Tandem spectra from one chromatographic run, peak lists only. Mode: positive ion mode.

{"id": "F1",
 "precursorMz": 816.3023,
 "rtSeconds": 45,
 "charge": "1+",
 "Mz": [122.9244, 274.8739, 258.8994, 190.9119, 206.8862, 110.0711, 816.3021, 478.8395, 410.8476, 292.1047, 253.0935, 242.9252, 276.8718, 394.8741, 337.1660, 124.9228, 462.8625, 772.3155],
 "rel": [999, 500, 363, 342, 236, 166, 160, 138, 138, 134, 125, 120, 93, 93, 92, 86, 84, 82]}

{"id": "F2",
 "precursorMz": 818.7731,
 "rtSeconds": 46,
 "Mz": [122.9244, 258.8993, 242.9255, 190.9118, 394.8745, 274.8736, 462.8615, 174.9382, 378.9004, 326.8870, 446.8875, 410.8484, 106.9506, 478.8356, 206.8857, 226.9517, 124.9225, 342.8603],
 "rel": [999, 868, 591, 361, 301, 227, 209, 171, 137, 88, 86, 80, 79, 76, 64, 58, 43, 31]}

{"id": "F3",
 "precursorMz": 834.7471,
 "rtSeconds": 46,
 "Mz": [122.9244, 258.8993, 190.9118, 274.8735, 242.9255, 394.8745, 410.8484, 462.8616, 478.8355, 206.8859, 174.9382, 342.8606, 326.8868, 378.9005, 106.9506],
 "rel": [999, 740, 414, 408, 282, 227, 157, 129, 123, 116, 87, 70, 67, 57, 39]}

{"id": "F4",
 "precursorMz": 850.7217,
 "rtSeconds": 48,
 "Mz": [452.9460, 245.9544, 436.9713, 197.0321, 212.8521, 261.9282, 643.9637, 196.8777, 468.9176, 703.7236, 174.8955, 627.9896, 223.9730, 545.8120, 685.7120, 594.8862, 336.7828, 349.9382],
 "rel": [999, 577, 494, 469, 370, 330, 320, 206, 190, 159, 151, 130, 122, 96, 77, 77, 68, 56]}

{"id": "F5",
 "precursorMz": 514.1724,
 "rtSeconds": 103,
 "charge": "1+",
 "Mz": [241.0628, 240.0558, 259.0741, 200.0367, 285.0539, 242.0667, 186.0087, 428.1682],
 "rel": [999, 192, 158, 137, 95, 74, 45, 35]}

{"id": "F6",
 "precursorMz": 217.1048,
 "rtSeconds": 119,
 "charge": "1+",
 "Mz": [217.1047, 70.0648, 72.0807, 56.0493, 55.0541, 129.0542, 84.0805, 95.0496, 103.9910],
 "rel": [999, 209, 115, 113, 80, 74, 63, 61, 58]}

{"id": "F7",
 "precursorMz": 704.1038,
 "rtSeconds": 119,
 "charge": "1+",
 "Mz": [136.0639, 428.0447, 97.0297, 232.0870, 348.0764, 524.0669, 298.1021],
 "rel": [999, 364, 145, 145, 140, 51, 36]}

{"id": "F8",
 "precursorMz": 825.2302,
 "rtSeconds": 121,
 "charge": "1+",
 "Mz": [341.0925, 484.0972, 456.1019, 264.0624, 339.0770, 323.0822, 645.1662, 414.0900, 396.0806, 373.0642, 273.1073, 263.0794, 341.1397, 162.0752],
 "rel": [999, 815, 729, 206, 186, 127, 119, 71, 52, 52, 41, 34, 33, 31]}

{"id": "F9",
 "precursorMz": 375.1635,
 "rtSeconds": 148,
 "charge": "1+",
 "Mz": [187.0477, 211.1052, 166.0839, 375.1633, 165.0997, 205.0584, 165.0660],
 "rel": [999, 443, 348, 224, 179, 148, 80]}

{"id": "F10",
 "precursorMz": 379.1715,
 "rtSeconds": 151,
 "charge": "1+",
 "Mz": [162.0218, 116.0527, 279.0841, 188.0706, 379.1711, 239.0523, 150.0405, 84.0441, 216.1422, 158.1533, 220.8218, 271.7184, 70.0650, 88.0210],
 "rel": [999, 434, 205, 114, 99, 90, 66, 54, 50, 49, 41, 41, 41, 37]}

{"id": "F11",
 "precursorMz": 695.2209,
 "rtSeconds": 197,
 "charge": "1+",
 "Mz": [593.2031, 396.0868, 324.1019, 342.1107, 550.1637, 306.0531, 522.1646, 134.9355, 462.1383, 448.0986, 136.0764, 173.8045, 277.1403],
 "rel": [999, 219, 169, 140, 111, 109, 93, 53, 52, 47, 45, 43, 42]}

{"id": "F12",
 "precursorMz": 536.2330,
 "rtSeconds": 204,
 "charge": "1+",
 "Mz": [364.1473, 292.1635, 536.2320, 195.0739, 266.1473, 267.1315, 310.1013, 292.1259, 479.2116, 346.1373],
 "rel": [999, 917, 481, 191, 73, 72, 41, 39, 34, 31]}

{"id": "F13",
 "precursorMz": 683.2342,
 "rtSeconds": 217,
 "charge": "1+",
 "Mz": [213.1237, 227.0487, 116.0706, 152.9063, 213.0890, 140.1799, 127.1352, 164.9177, 153.1608, 91.1211],
 "rel": [999, 203, 128, 67, 61, 59, 56, 53, 50, 49]}

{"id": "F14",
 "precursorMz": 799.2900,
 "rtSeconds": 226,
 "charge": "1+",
 "Mz": [799.2908, 686.2085, 412.1445, 512.1426, 525.2289, 558.1499, 411.0969, 355.3311, 114.9813, 89.8819, 89.8672, 97.9079],
 "rel": [999, 662, 465, 261, 206, 159, 146, 111, 64, 60, 49, 48]}

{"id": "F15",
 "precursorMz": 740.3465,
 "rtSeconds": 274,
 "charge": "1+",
 "Mz": [229.1585, 212.1063, 440.2571, 86.0972, 264.1374, 195.0787, 309.1504, 184.1104, 183.1508, 167.0840, 525.5629, 345.4024],
 "rel": [999, 394, 279, 78, 57, 52, 51, 51, 49, 40, 39, 36]}

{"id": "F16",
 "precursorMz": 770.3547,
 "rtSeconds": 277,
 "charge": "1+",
 "Mz": [229.1564, 212.1045, 440.2543, 184.1096, 167.0830, 373.8452, 485.8214, 269.3161, 86.0967, 134.8611],
 "rel": [999, 513, 417, 88, 83, 67, 60, 59, 55, 43]}

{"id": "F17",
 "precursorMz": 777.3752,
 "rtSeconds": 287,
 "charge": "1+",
 "Mz": [436.2180, 323.1333, 777.3769, 664.2924, 364.1479, 306.1068, 292.1631, 323.1746, 169.0579, 277.1267, 178.8045, 151.0490],
 "rel": [999, 719, 500, 122, 115, 54, 49, 48, 45, 38, 31, 31]}

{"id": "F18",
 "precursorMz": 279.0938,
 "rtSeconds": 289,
 "Mz": [86.0968, 219.0589, 279.0958, 120.0814, 149.0242, 166.0872, 91.0997, 133.1571, 156.1603, 85.8682, 78.9358],
 "rel": [999, 888, 636, 231, 166, 71, 59, 59, 56, 56, 47]}

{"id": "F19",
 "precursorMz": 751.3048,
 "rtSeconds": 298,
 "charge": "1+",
 "Mz": [487.1584, 275.0780, 558.2299, 344.1362, 372.1306, 495.8101, 254.0244, 191.2137, 227.8128, 209.9881, 165.9352, 94.8800],
 "rel": [999, 294, 248, 115, 101, 98, 80, 79, 77, 76, 74, 49]}

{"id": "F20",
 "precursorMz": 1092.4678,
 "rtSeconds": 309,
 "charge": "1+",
 "Mz": [759.2987, 518.1561, 646.2158, 906.3619, 629.1875, 500.1465, 389.1137, 628.2054, 371.1029, 452.1423, 244.0939, 535.1807, 344.0917, 275.0693, 611.1804, 501.1301, 742.2726, 741.2867],
 "rel": [999, 700, 599, 301, 287, 267, 240, 220, 219, 144, 140, 140, 135, 134, 123, 122, 106, 97]}

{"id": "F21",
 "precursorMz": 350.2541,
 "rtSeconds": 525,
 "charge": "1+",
 "Mz": [171.1200, 133.1042, 115.0937, 143.0886, 105.0726, 135.0836, 87.0622, 91.0206, 109.0313, 107.0524, 259.9684, 208.9415, 218.1579, 105.1343, 304.8582],
 "rel": [999, 849, 832, 572, 453, 210, 195, 172, 135, 113, 72, 65, 59, 55, 55]}

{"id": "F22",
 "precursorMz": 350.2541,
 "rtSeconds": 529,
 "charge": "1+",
 "Mz": [171.1201, 133.1042, 115.0936, 143.0887, 105.0727, 87.0622, 109.0313, 135.0833, 91.0212, 117.0725, 107.0521, 218.1570, 121.0679, 156.1206, 93.9394, 242.8516, 105.9926, 73.1046],
 "rel": [999, 908, 786, 630, 501, 244, 205, 167, 118, 85, 71, 65, 60, 57, 51, 51, 51, 49]}

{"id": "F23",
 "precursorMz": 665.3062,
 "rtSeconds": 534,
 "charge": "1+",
 "Mz": [340.2931, 339.2897, 155.0100, 98.9841, 343.1979, 258.8289, 82.1178, 80.0727],
 "rel": [999, 305, 165, 65, 44, 38, 36, 34]}

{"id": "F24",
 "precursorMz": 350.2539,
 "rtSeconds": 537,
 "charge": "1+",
 "Mz": [133.1042, 171.1201, 105.0728, 143.0886, 135.0834, 109.0313, 115.0937, 91.0207, 156.1199, 107.0519, 77.0412],
 "rel": [999, 671, 461, 418, 194, 170, 139, 78, 63, 61, 35]}

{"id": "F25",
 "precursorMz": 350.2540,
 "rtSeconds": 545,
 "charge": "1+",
 "Mz": [171.1200, 133.1042, 115.0937, 143.0887, 105.0729, 87.0624, 135.0837, 109.0315, 91.0209, 107.0519, 156.1198, 218.1571, 117.0730, 77.0418, 88.0872],
 "rel": [999, 805, 765, 659, 463, 219, 190, 159, 154, 74, 72, 57, 39, 31, 31]}

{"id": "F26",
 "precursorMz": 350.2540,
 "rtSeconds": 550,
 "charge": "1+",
 "Mz": [171.1200, 133.1042, 115.0937, 143.0887, 105.0729, 87.0623, 135.0836, 91.0207, 109.0315, 117.0730, 107.0524, 218.1579, 156.1198, 103.0572, 93.0365, 87.9685],
 "rel": [999, 886, 727, 718, 490, 236, 196, 175, 137, 80, 73, 56, 47, 40, 38, 31]}

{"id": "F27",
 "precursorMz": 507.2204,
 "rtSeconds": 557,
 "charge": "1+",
 "Mz": [507.2244, 353.3072, 451.1618, 155.0112, 237.2853, 108.8521],
 "rel": [999, 158, 151, 90, 54, 47]}

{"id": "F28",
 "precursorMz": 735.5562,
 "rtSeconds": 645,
 "Mz": [89.0608, 133.0878, 90.0642, 134.0912, 549.3478, 550.3503, 87.0451, 177.1151, 91.0653, 135.0926, 735.5630, 178.1187, 548.3466, 88.0486, 131.0721],
 "rel": [999, 497, 219, 215, 123, 120, 116, 95, 89, 82, 53, 38, 34, 33, 33]}

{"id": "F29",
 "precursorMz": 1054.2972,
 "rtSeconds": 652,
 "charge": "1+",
 "Mz": [355.0689, 299.0616, 221.0842, 239.0947, 149.0445, 359.0276, 281.0509, 225.0427, 429.0875, 285.0094, 415.0361, 344.9750, 341.0170, 503.1064, 167.0556, 227.0220, 418.9960, 295.1033],
 "rel": [999, 690, 480, 383, 371, 360, 334, 269, 266, 244, 183, 164, 136, 111, 108, 107, 79, 74]}

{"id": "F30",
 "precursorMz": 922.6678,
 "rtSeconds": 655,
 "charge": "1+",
 "Mz": [133.0867, 723.4432, 177.1135, 922.6743, 131.0710, 175.0976, 221.1400, 309.1934, 117.0915, 283.1788, 265.1671],
 "rel": [999, 263, 239, 217, 77, 74, 61, 49, 47, 38, 38]}

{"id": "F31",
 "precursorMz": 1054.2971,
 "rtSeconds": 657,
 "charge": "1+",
 "Mz": [355.0688, 299.0617, 221.0844, 356.0698, 149.0446, 239.0947, 359.0276, 281.0508, 225.0428, 300.0622, 285.0098, 429.0875, 360.0280, 341.0173, 344.9760, 222.0853, 415.0368, 430.0890],
 "rel": [999, 831, 603, 597, 515, 442, 425, 386, 360, 310, 282, 276, 212, 204, 188, 186, 170, 158]}

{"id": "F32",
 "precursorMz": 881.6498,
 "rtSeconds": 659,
 "Mz": [133.0858, 134.0891, 881.6509, 682.4218, 177.1124, 681.4161, 135.0904, 178.1158, 175.0970, 680.4176, 737.0607, 576.6317, 131.0708, 612.5162, 91.0634, 559.7431, 210.0974],
 "rel": [999, 328, 256, 219, 183, 169, 140, 101, 84, 74, 65, 64, 61, 61, 58, 54, 49]}

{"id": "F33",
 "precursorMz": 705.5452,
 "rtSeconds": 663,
 "Mz": [89.0607, 133.0878, 134.0912, 90.0642, 505.3206, 506.3235, 135.0926, 87.0451, 91.0654, 177.1150, 178.1187, 504.3173, 179.1200],
 "rel": [999, 551, 256, 249, 154, 150, 103, 91, 88, 84, 56, 54, 37]}

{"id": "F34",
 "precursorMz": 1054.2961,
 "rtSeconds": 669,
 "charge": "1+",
 "Mz": [355.0693, 299.0621, 221.0847, 359.0279, 239.0953, 149.0449, 281.0515, 225.0433, 429.0879, 285.0099, 415.0365, 344.9757, 341.0174, 167.0557, 503.1068, 418.9951, 227.0224, 295.1040],
 "rel": [999, 740, 474, 399, 382, 354, 348, 269, 257, 245, 199, 146, 140, 121, 112, 86, 80, 76]}

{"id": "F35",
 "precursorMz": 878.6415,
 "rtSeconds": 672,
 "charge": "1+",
 "Mz": [133.0867, 679.4158, 177.1134, 878.6479, 131.0709, 221.1401, 175.0978, 309.1946, 283.1767, 353.2186, 265.1672, 117.0917],
 "rel": [999, 292, 241, 188, 97, 80, 60, 45, 39, 34, 34, 33]}

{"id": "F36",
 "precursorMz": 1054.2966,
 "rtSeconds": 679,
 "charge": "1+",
 "Mz": [355.0693, 299.0621, 221.0844, 359.0278, 149.0447, 239.0949, 281.0513, 225.0430, 429.0883, 285.0098, 415.0365, 341.0180, 344.9756, 167.0553, 503.1067, 227.0224, 295.1037, 418.9944],
 "rel": [999, 708, 447, 384, 379, 345, 312, 280, 263, 236, 187, 137, 136, 127, 101, 94, 91, 87]}

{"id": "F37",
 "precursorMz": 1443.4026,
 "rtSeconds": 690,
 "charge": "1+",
 "Mz": [355.0691, 359.0278, 285.0098, 299.0619, 356.0700, 429.0883, 149.0447, 281.0514, 360.0282, 341.0175, 371.1003, 357.0665, 268.9786, 361.0258, 225.0428, 286.0101, 221.0842, 430.0878],
 "rel": [999, 545, 544, 477, 363, 306, 274, 264, 243, 208, 205, 195, 166, 159, 151, 139, 135, 123]}

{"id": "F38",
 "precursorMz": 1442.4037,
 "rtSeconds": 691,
 "Mz": [355.0693, 359.0279, 299.0618, 285.0100, 429.0877, 371.1005, 281.0513, 341.0171, 149.0447, 268.9781, 225.0429, 221.0841, 445.1199, 415.0359, 239.0942, 167.0554, 344.9753, 223.0636],
 "rel": [999, 583, 453, 448, 339, 249, 228, 220, 166, 155, 117, 100, 94, 90, 83, 67, 62, 61]}

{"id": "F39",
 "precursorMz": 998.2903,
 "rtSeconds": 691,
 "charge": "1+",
 "Mz": [355.0691, 359.0278, 299.0616, 285.0096, 371.1004, 429.0883, 281.0510, 341.0175, 149.0442, 223.0632, 268.9777, 225.0427, 445.1195, 415.0373, 221.0842, 503.1070, 239.0947, 324.9880],
 "rel": [999, 436, 398, 381, 296, 296, 185, 170, 155, 120, 100, 99, 93, 62, 48, 42, 41, 40]}

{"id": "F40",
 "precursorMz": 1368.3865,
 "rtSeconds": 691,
 "Mz": [355.0702, 359.0287, 285.0104, 299.0626, 429.0898, 341.0183, 281.0523, 149.0447, 268.9788, 371.1016, 225.0432, 221.0854, 167.0550, 344.9770, 445.1194, 223.0655, 415.0361, 303.0236],
 "rel": [999, 575, 528, 393, 286, 226, 207, 179, 170, 157, 154, 107, 87, 70, 65, 63, 60, 57]}

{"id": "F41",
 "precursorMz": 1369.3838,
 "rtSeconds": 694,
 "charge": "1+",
 "Mz": [355.0706, 359.0292, 299.0632, 285.0113, 429.0911, 356.0715, 149.0452, 281.0530, 357.0698, 360.0300, 371.1024, 341.0198, 361.0271, 286.0117, 268.9789, 430.0909, 225.0437, 300.0618],
 "rel": [999, 485, 430, 415, 336, 316, 238, 225, 214, 194, 193, 169, 159, 140, 138, 135, 133, 129]}

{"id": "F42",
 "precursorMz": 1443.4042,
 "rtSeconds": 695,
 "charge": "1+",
 "Mz": [355.0695, 359.0281, 285.0099, 299.0620, 356.0701, 429.0890, 149.0444, 281.0511, 357.0677, 341.0178, 371.1009, 268.9783, 360.0284, 225.0428, 286.0099, 300.0626, 430.0890, 361.0261],
 "rel": [999, 591, 557, 509, 380, 301, 293, 289, 240, 232, 214, 195, 193, 170, 161, 142, 124, 120]}

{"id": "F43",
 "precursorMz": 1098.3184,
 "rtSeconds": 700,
 "Mz": [560.5199, 561.5231, 559.5165],
 "rel": [999, 519, 507]}

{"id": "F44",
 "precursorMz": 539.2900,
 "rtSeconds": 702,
 "Mz": [283.2833, 284.2862, 282.2795, 300.3096, 281.2959, 301.3127, 299.3065, 539.2913, 282.3032, 89.0594],
 "rel": [999, 644, 393, 318, 185, 184, 159, 150, 142, 47]}

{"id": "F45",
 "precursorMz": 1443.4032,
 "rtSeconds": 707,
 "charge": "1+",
 "Mz": [355.0703, 359.0282, 356.0706, 285.0105, 357.0682, 299.0624, 149.0448, 360.0287, 361.0265, 281.0519, 429.0893, 301.0602, 287.0082, 300.0627, 286.0108, 371.1021, 225.0429, 430.0902],
 "rel": [999, 634, 612, 571, 546, 516, 460, 359, 344, 292, 268, 266, 250, 247, 227, 218, 215, 210]}

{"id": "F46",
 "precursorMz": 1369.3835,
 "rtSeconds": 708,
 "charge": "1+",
 "Mz": [355.0707, 285.0110, 359.0294, 299.0631, 356.0714, 281.0525, 149.0451, 429.0893, 357.0685, 371.1028, 360.0294, 341.0191, 268.9790, 361.0267, 225.0433, 221.0848, 286.0116, 300.0635],
 "rel": [999, 599, 588, 499, 443, 310, 310, 293, 238, 237, 211, 195, 194, 184, 169, 145, 139, 135]}

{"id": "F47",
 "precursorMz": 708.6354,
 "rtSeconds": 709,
 "Mz": [89.0608, 495.2742, 133.0878, 327.2066, 551.3379, 607.4016, 439.2110, 663.4640, 177.1151, 708.6390, 383.1468, 283.1807, 87.0451, 239.1517, 227.2039, 195.1239],
 "rel": [999, 734, 686, 678, 417, 346, 270, 242, 128, 121, 106, 66, 57, 46, 36, 32]}

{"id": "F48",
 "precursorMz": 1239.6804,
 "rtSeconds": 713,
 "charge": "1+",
 "Mz": [1239.6787, 929.5165, 1027.4696, 486.1347, 226.2823, 258.2086, 151.9431, 160.0074, 113.9388, 115.1234, 121.8532],
 "rel": [999, 86, 85, 76, 73, 70, 63, 60, 53, 53, 49]}

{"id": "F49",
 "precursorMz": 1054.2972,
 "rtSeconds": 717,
 "Mz": [355.0697, 299.0621, 221.0845, 359.0283, 149.0447, 239.0950, 281.0515, 225.0431, 429.0886, 285.0100, 415.0367, 341.0181, 344.9762, 167.0554, 503.1072, 227.0222, 268.9785, 418.9955],
 "rel": [999, 767, 510, 425, 380, 375, 363, 311, 293, 273, 210, 168, 161, 144, 112, 95, 91, 91]}

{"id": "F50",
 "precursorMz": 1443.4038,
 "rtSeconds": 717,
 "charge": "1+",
 "Mz": [355.0692, 285.0096, 359.0278, 299.0617, 429.0888, 356.0697, 149.0442, 357.0669, 341.0170, 371.1008, 281.0512, 360.0285, 225.0426, 268.9781, 430.0889, 286.0100, 300.0622, 361.0252],
 "rel": [999, 592, 588, 532, 362, 357, 290, 242, 238, 229, 221, 189, 182, 161, 142, 139, 136, 133]}

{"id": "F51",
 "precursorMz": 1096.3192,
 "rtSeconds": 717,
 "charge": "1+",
 "Mz": [560.5222, 559.5189, 149.7773, 428.9055, 149.7671, 104.3604, 107.6792],
 "rel": [999, 780, 161, 96, 72, 54, 50]}

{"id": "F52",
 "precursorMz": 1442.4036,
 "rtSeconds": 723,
 "Mz": [355.0696, 359.0283, 285.0100, 299.0621, 429.0885, 341.0179, 149.0446, 281.0515, 371.1008, 225.0432, 268.9784, 221.0845, 415.0366, 445.1221, 167.0555, 227.0228, 223.0636, 239.0954],
 "rel": [999, 571, 499, 453, 342, 224, 219, 216, 205, 168, 151, 114, 74, 64, 63, 63, 62, 57]}

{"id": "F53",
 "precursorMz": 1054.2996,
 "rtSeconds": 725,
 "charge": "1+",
 "Mz": [355.0697, 299.0622, 221.0846, 356.0705, 149.0448, 239.0951, 281.0516, 359.0283, 225.0431, 300.0629, 285.0100, 429.0886, 360.0284, 415.0369, 430.0895, 341.0179, 167.0555, 222.0853],
 "rel": [999, 801, 584, 491, 465, 420, 413, 406, 341, 290, 264, 261, 194, 192, 183, 164, 158, 144]}

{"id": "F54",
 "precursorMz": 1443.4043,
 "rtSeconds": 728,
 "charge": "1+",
 "Mz": [355.0690, 359.0274, 285.0095, 299.0616, 356.0694, 429.0881, 281.0509, 149.0443, 341.0172, 371.1003, 268.9780, 360.0279, 225.0425, 300.0620, 430.0879, 221.0841, 286.0096, 372.1013],
 "rel": [999, 549, 505, 465, 344, 343, 260, 220, 207, 202, 185, 169, 155, 145, 134, 127, 116, 85]}

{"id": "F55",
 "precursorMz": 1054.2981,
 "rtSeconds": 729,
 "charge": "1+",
 "Mz": [355.0697, 299.0621, 221.0845, 356.0703, 149.0448, 359.0282, 239.0950, 281.0515, 225.0432, 300.0630, 285.0099, 429.0888, 360.0284, 430.0896, 415.0369, 341.0176, 167.0555, 222.0854],
 "rel": [999, 813, 543, 502, 442, 429, 419, 391, 375, 285, 281, 253, 201, 190, 181, 166, 156, 149]}

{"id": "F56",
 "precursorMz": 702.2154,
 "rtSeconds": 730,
 "Mz": [89.0608, 133.0878, 503.3151, 177.1150, 87.0451, 355.0758, 221.1423, 131.0721],
 "rel": [999, 648, 288, 136, 99, 44, 35, 32]}

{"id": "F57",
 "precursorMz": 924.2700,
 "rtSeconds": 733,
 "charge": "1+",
 "Mz": [355.0692, 359.0279, 285.0098, 299.0619, 429.0884, 371.1005, 281.0512, 341.0172, 223.0635, 149.0445, 225.0427, 268.9781, 445.1201, 221.0844, 297.0825, 415.0367, 167.0551, 373.0799],
 "rel": [999, 447, 384, 343, 329, 270, 175, 169, 140, 134, 106, 106, 93, 45, 43, 43, 42, 40]}

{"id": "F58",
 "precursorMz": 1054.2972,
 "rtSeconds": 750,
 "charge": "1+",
 "Mz": [355.0694, 299.0620, 221.0844, 356.0701, 149.0446, 359.0281, 239.0948, 281.0512, 225.0430, 300.0624, 429.0883, 285.0100, 360.0282, 415.0363, 430.0895, 167.0552, 282.0519, 341.0177],
 "rel": [999, 850, 571, 538, 499, 479, 456, 415, 364, 301, 277, 277, 199, 180, 177, 166, 162, 156]}

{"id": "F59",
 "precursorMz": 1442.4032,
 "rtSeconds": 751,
 "Mz": [355.0693, 359.0278, 299.0618, 285.0099, 429.0883, 371.1003, 281.0512, 341.0172, 149.0444, 268.9786, 225.0428, 221.0843, 239.0952, 223.0629, 167.0547, 445.1201, 324.9870, 227.0219],
 "rel": [999, 585, 454, 450, 356, 217, 207, 202, 182, 155, 145, 90, 82, 79, 73, 68, 60, 59]}

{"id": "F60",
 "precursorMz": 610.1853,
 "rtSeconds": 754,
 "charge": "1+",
 "Mz": [355.0694, 285.0099, 221.0845, 299.0620, 239.0949, 149.0448, 281.0515, 91.0572, 268.9784, 418.9949, 415.0363, 167.0554, 344.9761, 400.9846],
 "rel": [999, 315, 280, 245, 195, 174, 136, 128, 112, 75, 68, 62, 50, 43]}

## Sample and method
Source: Amycolatopsis japonicum
Mass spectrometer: Orbitrap ID-X
Preparation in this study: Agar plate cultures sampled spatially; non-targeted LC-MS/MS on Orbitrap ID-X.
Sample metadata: setting: agar plate; genotype: EDDS gene deletion mutant
Project: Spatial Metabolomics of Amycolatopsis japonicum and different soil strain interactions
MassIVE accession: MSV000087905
